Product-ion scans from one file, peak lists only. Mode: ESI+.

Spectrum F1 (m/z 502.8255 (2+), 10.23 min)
|| m/z || intensité % ||
|| 386.8371 || 100.0 ||
|| 404.8483 || 77.0 ||
|| 284.8888 || 61.1 ||
|| 88.1122 || 50.2 ||
|| 368.8271 || 29.0 ||
|| 164.9300 || 26.5 ||
|| 266.8774 || 19.1 ||
|| 306.8715 || 13.1 ||
|| 91.3668 || 7.3 ||
|| 404.7987 || 4.1 ||
|| 382.8658 || 3.5 ||
|| 164.0090 || 3.5 ||
|| 260.9186 || 3.2 ||
|| 222.7767 || 3.2 ||
|| 608.3086 || 3.2 ||
|| 379.4884 || 3.2 ||
|| 246.0855 || 3.1 ||

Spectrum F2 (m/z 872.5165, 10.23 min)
|| m/z || intensité % ||
|| 774.5388 || 100.0 ||
|| 781.2091 || 5.3 ||
|| 348.2289 || 5.2 ||
|| 182.9516 || 4.1 ||

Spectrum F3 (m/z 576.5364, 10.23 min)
|| m/z || intensité % ||
|| 143.6020 || 100.0 ||
|| 121.3778 || 82.7 ||
|| 105.6492 || 81.9 ||
|| 110.0722 || 79.7 ||
|| 63.4852 || 78.7 ||
|| 79.5571 || 73.6 ||

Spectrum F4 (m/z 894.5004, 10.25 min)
|| m/z || intensité % ||
|| 774.5377 || 100.0 ||
|| 184.0733 || 35.6 ||
|| 538.3782 || 5.6 ||
|| 384.0013 || 5.1 ||
|| 96.9567 || 4.9 ||

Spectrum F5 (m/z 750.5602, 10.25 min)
|| m/z || intensité % ||
|| 88.1122 || 100.0 ||
|| 184.0733 || 37.3 ||
|| 185.0773 || 8.6 ||

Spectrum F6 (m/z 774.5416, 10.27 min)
|| m/z || intensité % ||
|| 184.0734 || 100.0 ||

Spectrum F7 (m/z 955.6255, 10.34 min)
|| m/z || intensité % ||
|| 776.5930 || 100.0 ||
|| 835.6663 || 78.1 ||
|| 652.5995 || 74.5 ||
|| 86.0965 || 10.8 ||
|| 264.2697 || 5.8 ||
|| 653.6075 || 5.7 ||
|| 589.5051 || 5.2 ||
|| 146.9817 || 5.1 ||
|| 475.9663 || 5.0 ||
|| 409.8250 || 4.8 ||
|| 87.9219 || 4.7 ||
|| 603.4569 || 4.7 ||
|| 147.9162 || 4.3 ||

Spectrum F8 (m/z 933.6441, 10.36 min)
|| m/z || intensité % ||
|| 776.5942 || 100.0 ||
|| 652.6005 || 59.5 ||
|| 835.6634 || 54.2 ||
|| 176.7996 || 8.3 ||
|| 213.0114 || 8.3 ||
|| 893.6549 || 7.9 ||

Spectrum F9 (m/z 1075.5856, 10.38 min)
|| m/z || intensité % ||
|| 776.5936 || 100.0 ||
|| 835.6694 || 91.0 ||
|| 652.5988 || 69.4 ||
|| 612.3648 || 12.4 ||
|| 981.6770 || 12.2 ||
|| 356.8386 || 11.9 ||
|| 840.3511 || 11.9 ||
|| 304.3138 || 11.5 ||
|| 185.9509 || 11.1 ||

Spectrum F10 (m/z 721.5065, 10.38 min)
|| m/z || intensité % ||
|| 59.0608 || 100.0 ||
|| 219.1423 || 6.9 ||
|| 64.8860 || 6.1 ||
|| 121.9787 || 6.0 ||
|| 84.0293 || 5.8 ||
|| 63.9976 || 5.6 ||
|| 52.0512 || 5.3 ||

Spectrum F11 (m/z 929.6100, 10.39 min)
|| m/z || intensité % ||
|| 750.5775 || 100.0 ||
|| 809.6487 || 75.5 ||
|| 626.5900 || 51.7 ||
|| 86.0964 || 8.6 ||
|| 244.8153 || 8.4 ||
|| 424.8940 || 8.3 ||
|| 825.5336 || 8.2 ||
|| 304.1422 || 8.0 ||
|| 356.2507 || 7.9 ||
|| 270.1798 || 7.5 ||
|| 415.0523 || 7.3 ||

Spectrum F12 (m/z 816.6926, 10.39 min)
|| m/z || intensité % ||
|| 184.0735 || 100.0 ||
|| 185.0770 || 8.5 ||
|| 186.0779 || 5.3 ||

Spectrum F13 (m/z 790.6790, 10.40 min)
|| m/z || intensité % ||
|| 184.0734 || 100.0 ||
|| 185.0770 || 12.1 ||
|| 186.0779 || 8.2 ||

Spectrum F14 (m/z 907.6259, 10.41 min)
|| m/z || intensité % ||
|| 750.5783 || 100.0 ||
|| 809.6417 || 75.0 ||
|| 626.5826 || 59.6 ||
|| 289.3081 || 16.0 ||
|| 477.0160 || 15.1 ||
|| 86.0968 || 14.2 ||

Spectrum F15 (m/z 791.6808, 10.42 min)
|| m/z || intensité % ||
|| 184.0734 || 100.0 ||
|| 185.0770 || 18.7 ||
|| 186.0775 || 6.1 ||

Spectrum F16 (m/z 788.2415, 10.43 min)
|| m/z || intensité % ||
|| 184.0735 || 100.0 ||
|| 185.0770 || 4.9 ||

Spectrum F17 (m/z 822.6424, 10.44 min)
|| m/z || intensité % ||
|| 822.6427 || 100.0 ||
|| 386.8476 || 4.1 ||
|| 155.0932 || 3.9 ||
|| 678.5202 || 3.7 ||
|| 448.4759 || 3.3 ||
|| 208.8567 || 3.1 ||
|| 82.9556 || 2.5 ||

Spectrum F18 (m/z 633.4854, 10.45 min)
|| m/z || intensité % ||
|| 408.4365 || 100.0 ||
|| 513.5697 || 98.0 ||
|| 188.0601 || 85.2 ||

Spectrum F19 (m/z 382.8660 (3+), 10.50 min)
|| m/z || intensité % ||
|| 284.8890 || 100.0 ||
|| 164.9302 || 62.5 ||
|| 266.8783 || 44.4 ||
|| 262.9066 || 16.1 ||
|| 142.9483 || 9.5 ||
|| 364.8541 || 7.4 ||
|| 244.8965 || 6.4 ||
|| 346.8432 || 3.7 ||

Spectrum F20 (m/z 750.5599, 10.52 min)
|| m/z || intensité % ||
|| 88.1122 || 100.0 ||

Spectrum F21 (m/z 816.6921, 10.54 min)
|| m/z || intensité % ||
|| 184.0734 || 100.0 ||
|| 185.0770 || 4.0 ||

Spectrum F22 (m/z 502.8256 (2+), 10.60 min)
|| m/z || intensité % ||
|| 386.8373 || 100.0 ||
|| 404.8480 || 77.7 ||
|| 284.8890 || 55.7 ||
|| 88.1121 || 32.5 ||
|| 368.8259 || 24.4 ||
|| 164.9304 || 21.9 ||
|| 266.8788 || 18.7 ||
|| 306.8706 || 11.4 ||
|| 288.8589 || 3.2 ||

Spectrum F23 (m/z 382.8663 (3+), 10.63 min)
|| m/z || intensité % ||
|| 284.8888 || 100.0 ||
|| 164.9300 || 64.4 ||
|| 266.8782 || 42.0 ||
|| 262.9069 || 19.3 ||
|| 142.9481 || 8.2 ||
|| 244.8961 || 6.7 ||
|| 364.8558 || 5.2 ||
|| 346.8443 || 4.4 ||
|| 382.8648 || 3.2 ||

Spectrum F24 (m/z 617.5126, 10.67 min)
|| m/z || intensité % ||
|| 617.5066 || 100.0 ||
|| 105.6855 || 16.4 ||
|| 284.4569 || 15.8 ||
|| 581.3404 || 15.8 ||
|| 135.2503 || 15.3 ||
|| 354.5669 || 15.1 ||
|| 288.4410 || 15.0 ||
|| 211.3898 || 13.8 ||
|| 225.5533 || 13.7 ||
|| 79.4850 || 12.1 ||
|| 102.5241 || 12.0 ||
|| 68.6278 || 11.8 ||
|| 81.2374 || 11.5 ||
|| 67.2397 || 11.2 ||
|| 64.9783 || 11.2 ||
|| 60.1261 || 10.6 ||

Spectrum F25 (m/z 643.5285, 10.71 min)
|| m/z || intensité % ||
|| 643.5266 || 100.0 ||
|| 491.2481 || 5.0 ||
|| 491.7082 || 4.7 ||
|| 588.1754 || 4.1 ||
|| 576.1609 || 4.1 ||
|| 63.0896 || 3.3 ||

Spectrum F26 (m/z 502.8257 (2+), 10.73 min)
|| m/z || intensité % ||
|| 386.8370 || 100.0 ||
|| 404.8477 || 64.5 ||
|| 284.8890 || 52.2 ||
|| 88.1122 || 28.6 ||
|| 266.8782 || 20.8 ||
|| 164.9300 || 20.2 ||
|| 368.8257 || 18.8 ||
|| 306.8709 || 12.6 ||

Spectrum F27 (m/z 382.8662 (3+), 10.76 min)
|| m/z || intensité % ||
|| 284.8890 || 100.0 ||
|| 164.9301 || 63.9 ||
|| 266.8784 || 41.4 ||
|| 262.9069 || 18.0 ||
|| 142.9482 || 8.7 ||
|| 364.8546 || 6.7 ||
|| 244.8963 || 5.5 ||
|| 346.8449 || 4.9 ||

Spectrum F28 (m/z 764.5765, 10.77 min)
|| m/z || intensité % ||
|| 102.1278 || 100.0 ||
|| 511.4292 || 5.3 ||
|| 580.7777 || 5.3 ||
|| 225.7629 || 4.6 ||
|| 526.1263 || 4.5 ||
|| 141.1792 || 4.1 ||
|| 275.2617 || 4.1 ||
|| 198.0533 || 4.0 ||
|| 78.9494 || 3.9 ||
|| 95.9036 || 3.8 ||
|| 64.9559 || 3.7 ||
|| 65.9634 || 3.7 ||

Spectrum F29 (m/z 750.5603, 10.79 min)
|| m/z || intensité % ||
|| 88.1122 || 100.0 ||

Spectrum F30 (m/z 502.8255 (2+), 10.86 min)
|| m/z || intensité % ||
|| 386.8371 || 100.0 ||
|| 404.8474 || 73.9 ||
|| 284.8886 || 54.1 ||
|| 164.9297 || 27.8 ||
|| 88.1121 || 27.5 ||
|| 368.8264 || 21.8 ||
|| 266.8770 || 17.2 ||
|| 306.8704 || 15.9 ||

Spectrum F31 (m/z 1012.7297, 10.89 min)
|| m/z || intensité % ||
|| 1012.7258 || 100.0 ||
|| 850.6736 || 5.6 ||
|| 541.9307 || 4.0 ||
|| 679.1454 || 3.3 ||
|| 88.0022 || 3.1 ||

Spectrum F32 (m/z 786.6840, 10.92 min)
|| m/z || intensité % ||
|| 606.6173 || 100.0 ||
|| 184.0734 || 89.6 ||
|| 624.6249 || 23.9 ||
|| 340.3599 || 7.9 ||
|| 284.2964 || 7.8 ||
|| 302.3034 || 7.8 ||
|| 543.6619 || 7.6 ||
|| 305.7082 || 6.9 ||
|| 593.7229 || 6.4 ||
|| 302.0218 || 6.3 ||
|| 159.2004 || 6.1 ||
|| 371.2932 || 6.1 ||
|| 87.9263 || 6.1 ||
|| 147.1178 || 5.8 ||
|| 87.8842 || 5.0 ||

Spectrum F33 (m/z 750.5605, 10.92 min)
|| m/z || intensité % ||
|| 88.1122 || 100.0 ||

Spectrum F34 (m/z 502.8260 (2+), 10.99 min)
|| m/z || intensité % ||
|| 386.8372 || 100.0 ||
|| 404.8481 || 78.3 ||
|| 284.8892 || 58.7 ||
|| 368.8270 || 26.8 ||
|| 164.9299 || 25.1 ||
|| 88.1122 || 23.1 ||
|| 266.8784 || 22.4 ||
|| 306.8697 || 14.0 ||
|| 262.9074 || 3.0 ||

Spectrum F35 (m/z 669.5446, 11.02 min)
|| m/z || intensité % ||
|| 669.5421 || 100.0 ||
|| 425.3814 || 4.8 ||
|| 413.3116 || 3.7 ||
|| 278.2530 || 3.3 ||
|| 165.9227 || 3.2 ||
|| 51.0117 || 2.6 ||

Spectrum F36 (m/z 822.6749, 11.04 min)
|| m/z || intensité % ||
|| 184.0735 || 100.0 ||
|| 822.6729 || 3.9 ||

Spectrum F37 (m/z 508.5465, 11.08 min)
|| m/z || intensité % ||
|| 508.5461 || 100.0 ||
|| 83.0852 || 2.4 ||
|| 229.0567 || 2.3 ||
|| 66.9712 || 1.8 ||
|| 58.0361 || 1.7 ||

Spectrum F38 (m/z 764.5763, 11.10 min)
|| m/z || intensité % ||
|| 102.1278 || 100.0 ||
|| 442.1785 || 5.1 ||
|| 147.8445 || 5.1 ||
|| 412.9287 || 4.9 ||
|| 687.6177 || 4.8 ||
|| 241.7378 || 4.6 ||
|| 69.9751 || 4.0 ||
|| 60.0809 || 3.9 ||
|| 59.0495 || 3.6 ||

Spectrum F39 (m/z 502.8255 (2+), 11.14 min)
|| m/z || intensité % ||
|| 386.8372 || 100.0 ||
|| 404.8476 || 67.1 ||
|| 284.8893 || 46.7 ||
|| 88.1121 || 24.3 ||
|| 164.9299 || 22.9 ||
|| 368.8271 || 21.9 ||
|| 266.8787 || 17.8 ||
|| 306.8708 || 10.9 ||
|| 91.3672 || 10.6 ||

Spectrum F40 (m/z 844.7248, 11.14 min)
|| m/z || intensité % ||
|| 184.0735 || 100.0 ||
|| 185.0774 || 3.4 ||

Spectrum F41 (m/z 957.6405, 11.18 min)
|| m/z || intensité % ||
|| 778.6085 || 100.0 ||
|| 837.6821 || 81.9 ||
|| 654.6178 || 69.8 ||
|| 86.0966 || 8.4 ||
|| 357.4096 || 5.5 ||
|| 533.0964 || 4.6 ||
|| 946.9525 || 4.6 ||
|| 449.9200 || 4.5 ||
|| 726.4796 || 4.4 ||
|| 619.4415 || 4.3 ||
|| 74.0817 || 3.9 ||

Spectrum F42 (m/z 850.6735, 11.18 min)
|| m/z || intensité % ||
|| 850.6736 || 100.0 ||
|| 122.8727 || 2.3 ||
|| 450.1197 || 2.2 ||
|| 611.2666 || 2.2 ||
|| 157.9227 || 2.1 ||

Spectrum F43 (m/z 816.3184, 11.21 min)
|| m/z || intensité % ||
|| 184.0735 || 100.0 ||
|| 185.0770 || 5.2 ||

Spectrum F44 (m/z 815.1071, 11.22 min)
|| m/z || intensité % ||
|| 184.0735 || 100.0 ||

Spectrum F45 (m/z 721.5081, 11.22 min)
|| m/z || intensité % ||
|| 59.0608 || 100.0 ||
|| 270.1415 || 11.1 ||
|| 463.2281 || 11.0 ||
|| 631.8012 || 10.8 ||
|| 81.9355 || 7.8 ||

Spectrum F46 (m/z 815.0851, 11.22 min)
|| m/z || intensité % ||
|| 184.0733 || 100.0 ||

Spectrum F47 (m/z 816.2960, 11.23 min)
|| m/z || intensité % ||
|| 184.0735 || 100.0 ||
|| 185.0770 || 4.5 ||

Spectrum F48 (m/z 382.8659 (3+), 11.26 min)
|| m/z || intensité % ||
|| 284.8889 || 100.0 ||
|| 164.9301 || 63.6 ||
|| 266.8784 || 46.4 ||
|| 262.9068 || 19.4 ||
|| 142.9483 || 8.1 ||
|| 364.8554 || 5.4 ||
|| 244.8972 || 5.1 ||
|| 346.8455 || 3.2 ||

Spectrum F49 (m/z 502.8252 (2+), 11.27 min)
|| m/z || intensité % ||
|| 386.8371 || 100.0 ||
|| 404.8480 || 65.1 ||
|| 284.8887 || 56.3 ||
|| 88.1122 || 31.9 ||
|| 164.9301 || 20.0 ||
|| 368.8261 || 18.7 ||
|| 266.8786 || 16.9 ||
|| 306.8706 || 14.6 ||

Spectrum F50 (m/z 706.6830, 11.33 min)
|| m/z || intensité % ||
|| 59.0607 || 100.0 ||
|| 103.0247 || 5.5 ||
|| 571.3215 || 5.5 ||
|| 136.1465 || 5.2 ||
|| 655.5034 || 5.0 ||
|| 637.6528 || 4.9 ||
|| 144.8460 || 4.3 ||

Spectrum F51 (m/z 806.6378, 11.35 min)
|| m/z || intensité % ||
|| 195.0363 || 100.0 ||
|| 612.6036 || 30.6 ||
|| 264.2686 || 29.6 ||
|| 233.2801 || 6.3 ||
|| 62.9700 || 4.9 ||
|| 64.9358 || 4.7 ||

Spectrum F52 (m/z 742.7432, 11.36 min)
|| m/z || intensité % ||
|| 528.7762 || 100.0 ||
|| 546.7856 || 69.8 ||
|| 510.7656 || 40.6 ||
|| 224.0592 || 12.0 ||
|| 598.8141 || 11.8 ||
|| 639.9112 || 11.8 ||
|| 684.8052 || 11.1 ||
|| 426.8298 || 10.5 ||
|| 127.8432 || 9.6 ||
|| 126.9458 || 9.4 ||
|| 60.0012 || 9.0 ||

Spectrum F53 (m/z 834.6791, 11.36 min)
|| m/z || intensité % ||
|| 834.6812 || 100.0 ||
|| 246.0243 || 3.0 ||
|| 83.0591 || 2.6 ||
|| 120.1173 || 2.6 ||
|| 150.0756 || 2.3 ||

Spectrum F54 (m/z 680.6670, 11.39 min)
|| m/z || intensité % ||
|| 59.0607 || 100.0 ||
|| 91.3680 || 11.3 ||
|| 195.9586 || 5.3 ||
|| 237.8565 || 5.3 ||
|| 330.5190 || 5.2 ||
|| 79.1328 || 5.1 ||
|| 104.6394 || 5.0 ||
|| 171.6821 || 4.9 ||
|| 160.6650 || 4.8 ||
|| 136.2955 || 4.6 ||
|| 89.5024 || 4.6 ||
|| 79.3253 || 4.6 ||
|| 66.1846 || 4.4 ||
|| 80.2603 || 4.4 ||
|| 52.6387 || 4.3 ||
|| 58.7665 || 3.8 ||
|| 54.6136 || 3.8 ||

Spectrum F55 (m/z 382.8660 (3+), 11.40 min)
|| m/z || intensité % ||
|| 284.8890 || 100.0 ||
|| 164.9301 || 69.2 ||
|| 266.8785 || 39.9 ||
|| 262.9070 || 20.3 ||
|| 142.9482 || 8.5 ||
|| 364.8556 || 6.9 ||
|| 244.8961 || 4.9 ||
|| 346.8449 || 3.9 ||
|| 382.8656 || 3.1 ||

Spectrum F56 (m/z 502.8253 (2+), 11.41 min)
|| m/z || intensité % ||
|| 386.8372 || 100.0 ||
|| 404.8477 || 83.9 ||
|| 284.8887 || 62.9 ||
|| 164.9302 || 32.8 ||
|| 88.1122 || 30.2 ||
|| 368.8277 || 23.9 ||
|| 266.8771 || 18.1 ||
|| 306.8718 || 14.2 ||
|| 91.3669 || 7.1 ||

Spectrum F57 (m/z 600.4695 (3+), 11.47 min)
|| m/z || intensité % ||
|| 404.8478 || 100.0 ||
|| 415.2552 || 38.2 ||
|| 133.0862 || 21.4 ||
|| 386.8387 || 21.0 ||
|| 177.1120 || 16.6 ||
|| 600.4707 || 6.7 ||
|| 284.8893 || 4.5 ||
|| 502.8244 || 3.4 ||
|| 405.9962 || 3.3 ||
|| 266.8780 || 3.2 ||
|| 368.8276 || 3.1 ||

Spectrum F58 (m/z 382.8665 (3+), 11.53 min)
|| m/z || intensité % ||
|| 284.8889 || 100.0 ||
|| 164.9301 || 68.8 ||
|| 266.8784 || 46.9 ||
|| 262.9069 || 19.4 ||
|| 142.9480 || 9.4 ||
|| 244.8961 || 5.9 ||
|| 364.8556 || 5.5 ||
|| 346.8449 || 3.8 ||
|| 382.8670 || 3.7 ||

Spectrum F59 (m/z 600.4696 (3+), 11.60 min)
|| m/z || intensité % ||
|| 404.8474 || 100.0 ||
|| 415.2545 || 31.4 ||
|| 386.8375 || 24.5 ||
|| 133.0855 || 14.1 ||
|| 600.4689 || 5.1 ||
|| 177.1122 || 4.7 ||
|| 284.8895 || 4.2 ||
|| 502.8210 || 3.4 ||
|| 895.9576 || 3.3 ||

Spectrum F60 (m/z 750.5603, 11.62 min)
|| m/z || intensité % ||
|| 88.1122 || 100.0 ||

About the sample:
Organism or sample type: Homo sapiens
MS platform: Thermo Q Exactive Orbitrap
Run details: extract: butanol-methanol 1:1; genotype: THEM6 knockout 2 (CRISPR); strain: 22Rv1; material: prostate cancer cells; condition: 22rv1_T6_KO2; chromatography: Reversed phase; Acquity CSH C18 (100 x 2.1mm, 1.7um)
Title: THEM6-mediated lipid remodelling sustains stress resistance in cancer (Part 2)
